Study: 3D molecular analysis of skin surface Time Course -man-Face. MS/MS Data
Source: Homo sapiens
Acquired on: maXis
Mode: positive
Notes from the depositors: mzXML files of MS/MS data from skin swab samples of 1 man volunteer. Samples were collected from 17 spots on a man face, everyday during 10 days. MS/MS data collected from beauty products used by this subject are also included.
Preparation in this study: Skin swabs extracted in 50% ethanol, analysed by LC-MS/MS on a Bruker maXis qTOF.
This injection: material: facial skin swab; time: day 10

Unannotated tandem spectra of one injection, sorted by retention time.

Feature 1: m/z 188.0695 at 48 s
188.067 = 1.00,
142.067 = 0.39,
170.075 = 0.30,
128.049 = 0.29,
115.058 = 0.28,
143.071 = 0.26,
118.064 = 0.24,
126.093 = 0.24,
143.117 = 0.24,
131.062 = 0.21,
146.060 = 0.21,
161.972 = 0.19,
170.966 = 0.18,
144.075 = 0.17,
163.936 = 0.16,
134.951 = 0.14,
111.860 = 0.11

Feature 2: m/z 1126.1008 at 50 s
188.073 = 1.00,
922.025 = 0.76,
922.009 = 0.58,
943.998 = 0.56,
1032.964 = 0.47,
543.972 = 0.43,
431.098 = 0.42,
189.074 = 0.39,
205.091 = 0.38,
870.235 = 0.36,
1004.423 = 0.35,
1123.591 = 0.35,
164.916 = 0.34,
792.917 = 0.34,
1049.507 = 0.34,
1054.439 = 0.34,
921.967 = 0.31,
793.837 = 0.30,
1031.026 = 0.30,
839.960 = 0.29,
856.853 = 0.28,
799.839 = 0.27,
1047.915 = 0.25,
902.306 = 0.21,
944.996 = 0.21,
211.014 = 0.10

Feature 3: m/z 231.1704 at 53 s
229.213 = 1.00,
229.155 = 0.80,
187.144 = 0.61,
97.974 = 0.58,
141.959 = 0.58,
98.972 = 0.49,
128.110 = 0.45,
132.099 = 0.45,
231.173 = 0.42,
212.106 = 0.41,
126.089 = 0.38,
195.129 = 0.37,
164.967 = 0.32,
155.118 = 0.12,
229.112 = 0.09

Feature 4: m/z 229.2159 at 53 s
191.174 = 1.00,
229.219 = 0.74,
135.052 = 0.56,
145.119 = 0.56,
173.154 = 0.55,
227.089 = 0.55,
114.139 = 0.49,
183.109 = 0.49,
155.108 = 0.47,
109.105 = 0.46,
210.177 = 0.46,
116.073 = 0.45,
206.008 = 0.45,
225.105 = 0.45,
96.970 = 0.43,
117.094 = 0.42,
177.010 = 0.42,
121.106 = 0.40,
135.113 = 0.40,
143.114 = 0.40,
211.110 = 0.40,
145.928 = 0.37,
139.112 = 0.32,
227.200 = 0.32,
119.088 = 0.30,
147.070 = 0.30,
166.091 = 0.30,
183.878 = 0.20

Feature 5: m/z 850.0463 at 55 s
808.011 = 1.00,
809.006 = 0.68,
357.947 = 0.50,
850.039 = 0.47,
532.888 = 0.46,
164.921 = 0.45,
223.936 = 0.44,
363.007 = 0.43,
102.980 = 0.41,
245.934 = 0.39,
583.951 = 0.39,
761.783 = 0.39,
456.946 = 0.38,
543.262 = 0.37,
651.975 = 0.35,
360.928 = 0.33,
469.980 = 0.32,
807.929 = 0.32,
248.871 = 0.30,
458.002 = 0.30,
533.996 = 0.30,
523.953 = 0.28,
564.006 = 0.28,
371.014 = 0.25,
655.966 = 0.25,
677.747 = 0.25,
675.986 = 0.24,
812.955 = 0.15

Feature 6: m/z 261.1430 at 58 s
261.146 = 1.00,
197.125 = 0.97,
200.092 = 0.48,
213.087 = 0.42,
143.114 = 0.40,
132.167 = 0.37,
203.051 = 0.35,
241.111 = 0.35,
132.096 = 0.34,
219.016 = 0.34,
243.130 = 0.34,
102.055 = 0.33,
219.981 = 0.33,
244.152 = 0.33,
246.090 = 0.31,
236.945 = 0.29,
225.126 = 0.28,
254.863 = 0.28,
198.118 = 0.27,
143.014 = 0.24,
244.121 = 0.24,
205.041 = 0.24,
168.185 = 0.18,
174.022 = 0.18,
215.046 = 0.10

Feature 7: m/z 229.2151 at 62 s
229.213 = 1.00,
121.090 = 0.88,
163.070 = 0.73,
227.095 = 0.67,
107.083 = 0.62,
173.146 = 0.62,
211.020 = 0.62,
183.117 = 0.60,
131.160 = 0.58,
183.028 = 0.57,
182.117 = 0.53,
113.095 = 0.50,
227.071 = 0.48,
175.142 = 0.47,
209.151 = 0.43,
116.067 = 0.27,
130.005 = 0.23

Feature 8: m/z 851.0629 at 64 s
807.995 = 1.00,
583.976 = 0.70,
451.936 = 0.59,
347.266 = 0.56,
655.971 = 0.50,
809.010 = 0.46,
618.915 = 0.45,
246.922 = 0.43,
718.375 = 0.43,
563.954 = 0.41,
462.978 = 0.40,
687.392 = 0.40,
436.978 = 0.39,
523.948 = 0.37,
629.607 = 0.36,
153.977 = 0.34,
849.557 = 0.34,
643.632 = 0.33,
675.977 = 0.31,
291.936 = 0.29,
346.973 = 0.29,
580.556 = 0.29,
604.811 = 0.29,
772.649 = 0.29,
227.065 = 0.27,
221.951 = 0.26,
471.976 = 0.26,
790.269 = 0.25

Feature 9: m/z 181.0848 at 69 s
141.967 = 1.00,
97.972 = 0.52,
159.969 = 0.44,
163.941 = 0.43,
142.972 = 0.32,
165.054 = 0.30,
97.933 = 0.29,
148.976 = 0.26,
139.963 = 0.23

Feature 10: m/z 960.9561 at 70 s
960.956 = 1.00,
958.018 = 0.77,
958.970 = 0.66,
655.008 = 0.64,
710.014 = 0.62,
610.969 = 0.60,
792.806 = 0.56,
788.877 = 0.52,
766.443 = 0.51,
548.810 = 0.47,
614.956 = 0.44,
957.962 = 0.44,
872.062 = 0.42,
595.945 = 0.41,
419.120 = 0.40,
789.374 = 0.38,
378.113 = 0.37,
873.044 = 0.37,
884.916 = 0.37,
831.147 = 0.36,
943.981 = 0.36,
558.739 = 0.34,
672.715 = 0.34,
825.962 = 0.30,
437.123 = 0.29,
623.370 = 0.29,
725.825 = 0.27,
942.435 = 0.26

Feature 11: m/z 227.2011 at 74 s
123.116 = 1.00,
187.986 = 0.98,
167.144 = 0.86,
180.177 = 0.84,
210.056 = 0.83,
116.067 = 0.71,
149.937 = 0.69,
146.930 = 0.67,
183.109 = 0.62,
209.191 = 0.50,
147.099 = 0.48,
111.932 = 0.47,
223.094 = 0.21,
192.182 = 0.14,
174.987 = 0.10,
194.952 = 0.09

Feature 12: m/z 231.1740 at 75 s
229.151 = 1.00,
205.146 = 0.65,
229.223 = 0.61,
184.123 = 0.57,
223.939 = 0.54,
209.949 = 0.53,
116.064 = 0.51,
183.116 = 0.45,
211.098 = 0.39,
211.124 = 0.38,
171.000 = 0.36,
229.121 = 0.32,
159.969 = 0.30,
177.070 = 0.19,
200.092 = 0.15,
192.820 = 0.14,
179.129 = 0.11,
187.961 = 0.05

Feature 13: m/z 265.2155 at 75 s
263.191 = 1.00,
189.866 = 0.38,
154.081 = 0.36,
225.108 = 0.34,
255.130 = 0.32,
208.935 = 0.30,
263.162 = 0.25,
263.246 = 0.25,
265.219 = 0.09

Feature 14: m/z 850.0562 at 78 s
808.007 = 1.00,
212.921 = 0.49,
850.052 = 0.44,
248.915 = 0.42,
269.956 = 0.41,
583.985 = 0.38,
339.925 = 0.37,
579.037 = 0.35,
234.964 = 0.32,
563.945 = 0.32,
358.961 = 0.29,
469.967 = 0.29,
656.990 = 0.28,
410.147 = 0.26,
809.990 = 0.26,
322.958 = 0.25,
762.964 = 0.25,
462.027 = 0.24,
655.962 = 0.24,
809.007 = 0.24,
833.725 = 0.23,
697.206 = 0.21,
339.961 = 0.16,
397.231 = 0.13,
675.996 = 0.13,
733.922 = 0.08,
457.874 = 0.05

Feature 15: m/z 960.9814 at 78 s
957.996 = 1.00,
878.946 = 0.64,
357.910 = 0.53,
154.056 = 0.49,
487.986 = 0.48,
701.817 = 0.48,
848.832 = 0.47,
943.760 = 0.46,
677.990 = 0.42,
914.923 = 0.42,
483.854 = 0.39,
249.050 = 0.38,
784.789 = 0.36,
454.788 = 0.35,
399.217 = 0.34,
960.989 = 0.34,
921.992 = 0.29,
681.280 = 0.27,
704.044 = 0.25,
673.024 = 0.21,
714.869 = 0.16,
839.164 = 0.14,
517.820 = 0.08

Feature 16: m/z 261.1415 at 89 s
261.139 = 1.00,
132.101 = 0.60,
244.121 = 0.43,
78.009 = 0.39,
133.103 = 0.36,
244.924 = 0.30,
218.996 = 0.29,
216.142 = 0.27,
174.867 = 0.04

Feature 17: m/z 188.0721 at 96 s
188.073 = 1.00,
146.059 = 0.66,
118.065 = 0.57,
142.067 = 0.40,
144.079 = 0.33,
155.054 = 0.27,
149.961 = 0.25,
179.902 = 0.25,
117.052 = 0.25,
126.084 = 0.24,
171.097 = 0.24,
186.084 = 0.24,
90.955 = 0.23,
143.070 = 0.23,
109.063 = 0.22,
116.063 = 0.21,
148.968 = 0.21,
91.054 = 0.21,
125.098 = 0.21,
125.986 = 0.21,
86.998 = 0.20,
145.969 = 0.20,
147.058 = 0.20,
161.089 = 0.19,
165.161 = 0.19,
115.048 = 0.18,
160.075 = 0.18,
137.133 = 0.17

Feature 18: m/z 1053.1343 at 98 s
943.991 = 1.00,
129.051 = 0.70,
132.116 = 0.54,
545.663 = 0.50,
114.107 = 0.49,
789.463 = 0.43,
598.898 = 0.42,
590.056 = 0.40,
751.763 = 0.39,
467.507 = 0.36,
933.012 = 0.36,
927.482 = 0.34,
842.454 = 0.33,
306.035 = 0.32,
298.884 = 0.30,
808.999 = 0.30,
922.071 = 0.30,
678.026 = 0.28,
943.485 = 0.28,
749.751 = 0.25,
751.071 = 0.25,
923.014 = 0.25,
944.965 = 0.25,
623.091 = 0.23,
830.877 = 0.22,
945.014 = 0.22,
867.941 = 0.21,
921.980 = 0.15

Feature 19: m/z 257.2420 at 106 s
257.242 = 1.00,
103.081 = 0.48,
220.217 = 0.40,
121.095 = 0.39,
238.227 = 0.35,
154.138 = 0.34,
133.080 = 0.33,
237.230 = 0.32,
255.235 = 0.31,
97.100 = 0.30,
255.117 = 0.30,
187.019 = 0.28,
228.134 = 0.28,
235.935 = 0.27,
149.131 = 0.26,
140.064 = 0.25,
153.124 = 0.25,
236.926 = 0.17,
239.230 = 0.13

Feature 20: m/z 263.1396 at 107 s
261.145 = 1.00,
215.125 = 0.69,
132.099 = 0.55,
133.107 = 0.46,
261.016 = 0.45,
245.114 = 0.42,
198.112 = 0.40,
209.839 = 0.40,
244.121 = 0.36,
182.932 = 0.33,
189.167 = 0.19,
244.221 = 0.16,
134.928 = 0.10

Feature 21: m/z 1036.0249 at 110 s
943.976 = 1.00,
345.315 = 0.46,
567.022 = 0.46,
950.560 = 0.41,
772.644 = 0.37,
113.101 = 0.36,
115.044 = 0.34,
591.101 = 0.33,
944.972 = 0.33,
282.155 = 0.31,
448.309 = 0.29,
967.522 = 0.29,
786.129 = 0.25,
943.995 = 0.25,
292.226 = 0.23,
955.740 = 0.23,
944.073 = 0.21,
467.210 = 0.21,
945.241 = 0.17,
949.352 = 0.17,
936.292 = 0.13,
968.785 = 0.09,
914.725 = 0.05,
886.919 = 0.04

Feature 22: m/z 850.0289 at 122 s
808.011 = 1.00,
277.046 = 0.48,
383.948 = 0.47,
439.152 = 0.43,
391.949 = 0.42,
342.915 = 0.41,
206.943 = 0.40,
748.008 = 0.40,
350.948 = 0.39,
418.146 = 0.39,
262.984 = 0.38,
339.939 = 0.38,
164.916 = 0.36,
175.058 = 0.36,
276.970 = 0.36,
552.022 = 0.36,
808.059 = 0.36,
248.912 = 0.34,
410.933 = 0.34,
740.911 = 0.34,
565.960 = 0.33,
473.962 = 0.32,
676.007 = 0.32,
547.105 = 0.30,
574.954 = 0.30,
585.978 = 0.28,
757.521 = 0.28,
558.970 = 0.27

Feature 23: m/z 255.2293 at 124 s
219.206 = 1.00,
125.097 = 0.94,
177.166 = 0.69,
238.230 = 0.61,
120.084 = 0.56,
215.038 = 0.50,
235.119 = 0.49,
223.106 = 0.48,
171.130 = 0.45,
163.142 = 0.44,
103.077 = 0.44,
216.081 = 0.43,
237.218 = 0.42,
121.108 = 0.40,
183.120 = 0.36,
216.936 = 0.36,
231.096 = 0.36,
241.210 = 0.36,
185.051 = 0.35,
220.208 = 0.34,
111.083 = 0.33,
117.090 = 0.33,
149.900 = 0.32,
155.180 = 0.31,
101.060 = 0.30,
209.188 = 0.30,
234.939 = 0.28,
235.831 = 0.28

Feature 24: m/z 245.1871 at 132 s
243.123 = 1.00,
111.078 = 0.78,
114.100 = 0.59,
243.227 = 0.54,
144.099 = 0.47,
214.131 = 0.47,
198.956 = 0.46,
243.083 = 0.41,
222.939 = 0.40,
146.055 = 0.35,
181.084 = 0.33,
229.209 = 0.32,
227.182 = 0.18

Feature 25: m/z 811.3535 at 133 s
811.364 = 1.00,
110.070 = 0.61,
258.106 = 0.38,
308.138 = 0.36,
195.101 = 0.33,
554.785 = 0.32,
140.963 = 0.31,
143.078 = 0.31,
239.115 = 0.31,
604.081 = 0.31,
397.072 = 0.30,
280.142 = 0.28,
462.926 = 0.27,
536.828 = 0.27,
558.894 = 0.27,
114.963 = 0.26,
299.162 = 0.26,
690.003 = 0.25,
339.936 = 0.24,
492.150 = 0.23,
808.562 = 0.23,
267.106 = 0.22,
576.076 = 0.21,
691.044 = 0.21,
681.264 = 0.20,
727.133 = 0.20,
221.104 = 0.19,
381.176 = 0.16

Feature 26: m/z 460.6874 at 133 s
460.684 = 1.00,
454.915 = 0.50,
391.705 = 0.49,
389.156 = 0.40,
412.961 = 0.37,
256.090 = 0.26,
149.078 = 0.23,
394.119 = 0.13,
439.757 = 0.08,
455.705 = 0.08

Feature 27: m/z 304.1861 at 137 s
137.147 = 1.00,
137.056 = 0.88,
264.934 = 0.87,
302.085 = 0.77,
265.015 = 0.68,
289.124 = 0.68,
143.045 = 0.67,
159.092 = 0.63,
261.128 = 0.63,
263.908 = 0.53,
302.148 = 0.52,
258.181 = 0.48,
253.127 = 0.47,
205.092 = 0.45,
133.006 = 0.40,
286.123 = 0.38,
188.830 = 0.37,
138.853 = 0.30,
123.116 = 0.25,
130.071 = 0.22

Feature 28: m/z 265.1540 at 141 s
120.081 = 1.00,
263.142 = 0.96,
265.155 = 0.53,
118.063 = 0.44,
166.081 = 0.39,
231.805 = 0.37,
103.052 = 0.30,
221.113 = 0.30,
103.066 = 0.26,
263.104 = 0.20,
192.157 = 0.17,
262.030 = 0.07

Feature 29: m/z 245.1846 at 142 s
245.188 = 1.00,
243.135 = 0.21,
189.131 = 0.17,
242.129 = 0.15,
133.100 = 0.14,
187.095 = 0.13,
199.177 = 0.13,
223.207 = 0.13,
225.090 = 0.13,
131.074 = 0.12,
132.101 = 0.12,
197.122 = 0.12,
202.020 = 0.12,
202.130 = 0.12,
144.104 = 0.11,
115.042 = 0.10,
177.052 = 0.10,
122.023 = 0.09,
220.028 = 0.09,
120.079 = 0.09,
207.058 = 0.09,
130.082 = 0.08,
136.077 = 0.08,
226.217 = 0.08,
227.116 = 0.08,
135.052 = 0.08

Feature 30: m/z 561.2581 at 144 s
561.254 = 1.00,
559.511 = 0.57,
500.927 = 0.56,
559.054 = 0.56,
555.577 = 0.49,
120.063 = 0.42,
542.603 = 0.39,
218.072 = 0.37,
531.272 = 0.37,
239.143 = 0.35,
257.047 = 0.35,
381.149 = 0.35,
172.079 = 0.34,
553.913 = 0.34,
557.061 = 0.34,
342.944 = 0.31,
559.130 = 0.31,
551.242 = 0.30,
558.730 = 0.30,
319.864 = 0.29,
110.068 = 0.28,
268.963 = 0.25,
537.354 = 0.25,
90.893 = 0.24,
318.154 = 0.24,
374.191 = 0.24,
558.222 = 0.24,
487.064 = 0.23
